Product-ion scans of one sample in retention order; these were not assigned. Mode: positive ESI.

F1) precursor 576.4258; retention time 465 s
167.1109 : 14
169.0755 : 14
200.9494 : 15
233.1167 : 18
247.1302 : 25
249.1122 : 14
317.1717 : 32
319.1856 : 14
321.1648 : 32
322.1629 : 18
333.1712 : 15
367.4216 : 14
443.3194 : 15
459.3049 : 17
507.4010 : 19
515.3576 : 15
573.4115 : 100
574.4123 : 73

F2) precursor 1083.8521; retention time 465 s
207.1044 : 80
226.9527 : 63
293.2077 : 57
299.1762 : 57
321.1772 : 64
395.1848 : 55
431.2828 : 55
519.3818 : 56
534.3745 : 66
549.3705 : 61
551.3926 : 83
552.3932 : 100
567.4064 : 63
587.3762 : 65
637.4551 : 61
1080.6571 : 60
1080.7473 : 83
1081.7399 : 72

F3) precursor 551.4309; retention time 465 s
144.0780 : 19
153.0921 : 32
155.0640 : 29
159.1198 : 22
161.1296 : 17
211.1054 : 21
273.0542 : 17
329.2010 : 18
341.2997 : 27
447.2965 : 24
451.3543 : 21
463.3381 : 19
502.8011 : 19
505.3434 : 24
533.3804 : 17
546.0306 : 18
548.3919 : 42
549.3741 : 100

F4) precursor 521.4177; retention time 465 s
98.9738 : 17
197.0809 : 16
209.1135 : 23
210.1165 : 20
235.1224 : 16
243.1667 : 19
249.1444 : 16
265.1423 : 33
265.1763 : 17
267.1487 : 21
276.2906 : 15
280.1947 : 18
309.1670 : 18
313.2761 : 16
327.3002 : 16
355.2841 : 16
460.3808 : 18
519.3673 : 100

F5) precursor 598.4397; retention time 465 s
103.0447 : 43
119.0831 : 44
137.1110 : 41
226.9484 : 50
317.1786 : 46
345.2146 : 63
348.0497 : 43
459.7879 : 44
528.3832 : 42
533.3805 : 50
534.3812 : 48
551.1447 : 44
562.3729 : 41
566.3270 : 58
595.4163 : 100
596.3981 : 82
596.4197 : 72
596.6107 : 45

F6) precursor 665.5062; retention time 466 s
125.0965 : 11
135.0441 : 12
171.1079 : 12
183.0979 : 11
211.0971 : 13
215.0490 : 12
325.1703 : 12
351.2119 : 20
407.2014 : 13
407.2407 : 24
409.2160 : 12
477.3549 : 15
478.3611 : 21
505.3596 : 12
600.3955 : 11
661.4587 : 12
662.4622 : 20
663.4809 : 100

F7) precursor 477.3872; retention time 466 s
101.0554 : 35
103.0789 : 40
121.0987 : 35
135.0510 : 42
171.0775 : 40
187.1480 : 31
221.1335 : 36
235.1314 : 53
243.2348 : 31
255.1786 : 31
289.1728 : 30
322.1399 : 31
330.6904 : 30
425.2865 : 38
474.3519 : 48
474.3822 : 37
475.3409 : 100
475.3720 : 55

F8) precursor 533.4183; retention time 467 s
68.0084 : 57
111.0760 : 41
116.0643 : 41
154.0009 : 39
158.9584 : 41
196.0993 : 100
197.0165 : 51
212.1368 : 41
223.0836 : 40
225.1586 : 41
249.1160 : 41
251.1248 : 66
279.1495 : 47
282.2788 : 44
283.2485 : 41
469.1603 : 41
491.3465 : 52
531.3647 : 61

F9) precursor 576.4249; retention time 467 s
124.0422 : 18
177.0880 : 22
227.2311 : 18
238.7433 : 19
249.1055 : 21
257.1742 : 17
283.1582 : 18
300.1743 : 20
317.1702 : 100
319.1499 : 59
319.1867 : 38
319.2234 : 21
446.3952 : 18
479.3543 : 24
493.7676 : 19
507.3527 : 20
573.4057 : 71
574.4077 : 83

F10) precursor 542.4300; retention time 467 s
173.1521 : 88
185.1346 : 21
221.1439 : 27
231.1946 : 26
289.2403 : 28
311.2210 : 25
313.1921 : 28
317.1687 : 100
318.1686 : 23
429.2839 : 22
475.3681 : 22
476.3419 : 22
477.3483 : 26
503.3371 : 27
520.3185 : 22
539.3926 : 48
539.8564 : 22
540.4837 : 23

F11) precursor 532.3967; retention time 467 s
123.1136 : 39
161.0789 : 34
188.1012 : 30
189.1636 : 29
195.0958 : 75
221.1196 : 45
251.1275 : 33
266.2521 : 29
277.1433 : 100
323.7406 : 32
339.2785 : 70
362.9370 : 28
388.8571 : 31
406.9721 : 28
491.3470 : 46
529.3415 : 41
529.3939 : 53
530.3914 : 50

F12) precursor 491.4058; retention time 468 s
97.0698 : 5
107.0905 : 5
110.0555 : 7
111.0780 : 6
214.1806 : 6
218.1773 : 5
226.1202 : 6
233.1196 : 8
234.1312 : 6
235.1303 : 100
236.1352 : 21
238.1504 : 5
249.1517 : 6
269.1314 : 5
361.0378 : 6
367.1963 : 6
457.3004 : 7
489.3527 : 13

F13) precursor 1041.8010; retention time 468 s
70.0704 : 37
149.9778 : 38
317.1711 : 49
317.2154 : 51
318.1795 : 43
401.2608 : 55
519.3960 : 43
523.3909 : 43
533.4180 : 54
549.3734 : 38
573.3963 : 65
575.3842 : 65
589.4032 : 40
607.4072 : 46
1037.6697 : 41
1038.7334 : 38
1039.6569 : 100
1039.7172 : 55

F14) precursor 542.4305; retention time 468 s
117.0898 : 48
173.1494 : 85
174.1602 : 30
203.1031 : 26
214.1544 : 26
231.1945 : 26
294.2092 : 31
317.1738 : 66
318.1689 : 37
347.2655 : 31
383.2815 : 27
383.3867 : 28
506.3175 : 31
510.3369 : 31
510.8451 : 34
539.3973 : 70
540.3336 : 57
540.3953 : 100

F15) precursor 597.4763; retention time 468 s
52.0451 : 57
197.0750 : 64
199.1125 : 54
239.0843 : 53
258.9085 : 52
274.1689 : 59
305.1731 : 58
321.2444 : 59
341.2117 : 72
409.3303 : 52
472.4089 : 56
520.9988 : 58
532.3643 : 100
533.3655 : 97
578.3973 : 59
595.3796 : 83
595.4246 : 62
595.7563 : 59

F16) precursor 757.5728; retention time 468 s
226.9503 : 18
230.2598 : 16
347.2706 : 16
363.1617 : 15
365.1361 : 100
366.1390 : 40
366.1954 : 15
401.2874 : 15
413.2700 : 17
415.3591 : 16
429.2602 : 21
447.2932 : 15
532.3560 : 24
580.5339 : 18
691.4924 : 18
753.5892 : 19
754.5419 : 23
755.5256 : 35

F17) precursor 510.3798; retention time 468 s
99.0389 : 22
137.0922 : 22
143.0699 : 21
147.1203 : 22
151.0928 : 22
222.7479 : 22
237.1664 : 30
252.8869 : 23
259.1742 : 23
285.1860 : 20
289.0779 : 25
297.2212 : 21
319.0775 : 22
441.3342 : 24
443.3112 : 40
467.3458 : 100
507.3709 : 91
508.3682 : 50

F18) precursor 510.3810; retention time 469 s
123.0366 : 12
172.0256 : 16
191.1024 : 13
249.2008 : 13
284.8137 : 14
285.0990 : 20
302.2269 : 14
329.2961 : 15
355.2053 : 12
362.3542 : 14
441.3232 : 13
443.3154 : 28
467.3469 : 100
468.3537 : 42
468.4285 : 13
488.9367 : 15
507.3686 : 36
508.3794 : 18

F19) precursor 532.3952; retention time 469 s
178.0952 : 33
201.1138 : 30
219.1110 : 37
227.1353 : 27
252.1446 : 28
277.1463 : 61
292.1631 : 28
342.2679 : 27
418.3680 : 27
465.3677 : 28
473.3218 : 43
489.3378 : 52
495.2971 : 100
526.7570 : 37
529.3839 : 50
530.3094 : 27
530.3816 : 39
530.3932 : 37

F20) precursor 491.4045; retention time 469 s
65.0099 : 4
109.0711 : 4
123.0123 : 5
133.1007 : 4
144.9362 : 4
160.0660 : 5
175.1486 : 4
191.0200 : 4
233.1146 : 100
234.1169 : 22
235.1310 : 18
236.1336 : 17
252.1319 : 4
473.3858 : 4
488.3337 : 4
488.8362 : 16
489.3522 : 13
489.8517 : 5

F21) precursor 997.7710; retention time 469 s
261.1470 : 38
333.2076 : 34
447.3159 : 33
459.3444 : 37
467.3553 : 35
489.3534 : 86
529.3676 : 32
530.3613 : 39
531.3662 : 48
533.3777 : 100
533.4628 : 33
551.3759 : 31
711.4297 : 37
993.6348 : 31
994.6222 : 35
994.7031 : 37
995.6533 : 34
995.7265 : 33

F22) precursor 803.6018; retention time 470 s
189.0164 : 8
301.1409 : 22
302.1432 : 4
413.2668 : 100
414.2682 : 34
415.2739 : 6

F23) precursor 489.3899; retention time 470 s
233.1157 : 100
234.1188 : 23
235.1303 : 11
251.1203 : 4

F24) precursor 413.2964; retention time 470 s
101.8692 : 11
121.1010 : 11
145.0998 : 15
171.0045 : 11
172.0048 : 12
172.0856 : 11
188.1642 : 13
189.0156 : 14
189.0846 : 14
239.1922 : 16
261.1696 : 10
284.9917 : 10
301.1410 : 55
302.1452 : 12
307.0872 : 14
396.7122 : 12
411.3480 : 100
411.4096 : 11

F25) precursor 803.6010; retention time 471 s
226.9526 : 7
233.1151 : 14
301.1410 : 25
302.1455 : 7
383.2104 : 7
413.2669 : 100
414.2664 : 39
415.2682 : 8
416.2805 : 6
447.2639 : 6
489.3484 : 8
499.3158 : 6
605.2242 : 7
783.5312 : 6
799.5812 : 6
800.5448 : 7
800.6341 : 7
801.5510 : 15

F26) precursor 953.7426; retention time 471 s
233.1143 : 90
233.1575 : 7
234.1194 : 22
351.2054 : 6
421.3236 : 8
423.3411 : 7
429.2969 : 12
477.3526 : 9
480.3391 : 7
489.3541 : 100
490.3610 : 33
491.3651 : 11
573.3462 : 7
574.3563 : 6
631.4128 : 6
949.6475 : 6
950.6657 : 8
951.6396 : 10

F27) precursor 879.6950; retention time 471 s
233.1158 : 96
234.1213 : 29
235.1302 : 14
283.1182 : 15
371.2586 : 13
411.3372 : 17
429.2896 : 24
489.3534 : 100
490.3532 : 32
491.3526 : 20
493.3130 : 17
493.3592 : 14
495.3644 : 14
813.5292 : 25
875.6537 : 25
876.5269 : 16
876.5904 : 22
877.5927 : 19

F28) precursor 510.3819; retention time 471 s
115.0384 : 33
126.0905 : 36
219.1775 : 35
221.1603 : 40
267.1683 : 39
402.2806 : 33
405.2095 : 40
429.2969 : 42
429.3481 : 35
443.3079 : 65
447.2951 : 39
457.0460 : 37
467.3517 : 95
468.3536 : 71
489.8255 : 34
507.3686 : 100
508.3618 : 59
508.4059 : 85

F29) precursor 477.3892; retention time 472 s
125.0922 : 71
133.1009 : 82
135.0119 : 71
157.0614 : 89
161.0969 : 73
173.0942 : 71
190.9515 : 85
204.0850 : 73
220.1296 : 71
285.3513 : 75
317.2834 : 84
318.1944 : 71
337.2467 : 82
359.6570 : 87
363.2941 : 75
372.0985 : 75
470.1522 : 100
475.3636 : 82

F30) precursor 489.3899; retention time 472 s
179.9820 : 3
193.1194 : 3
199.8151 : 3
206.0984 : 3
208.1275 : 3
209.1299 : 3
233.1157 : 100
233.1552 : 4
234.1189 : 7
235.1304 : 9
487.3446 : 4

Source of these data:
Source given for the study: LapTop
Acquired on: maXis
Study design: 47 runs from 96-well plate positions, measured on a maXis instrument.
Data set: LapTop v2
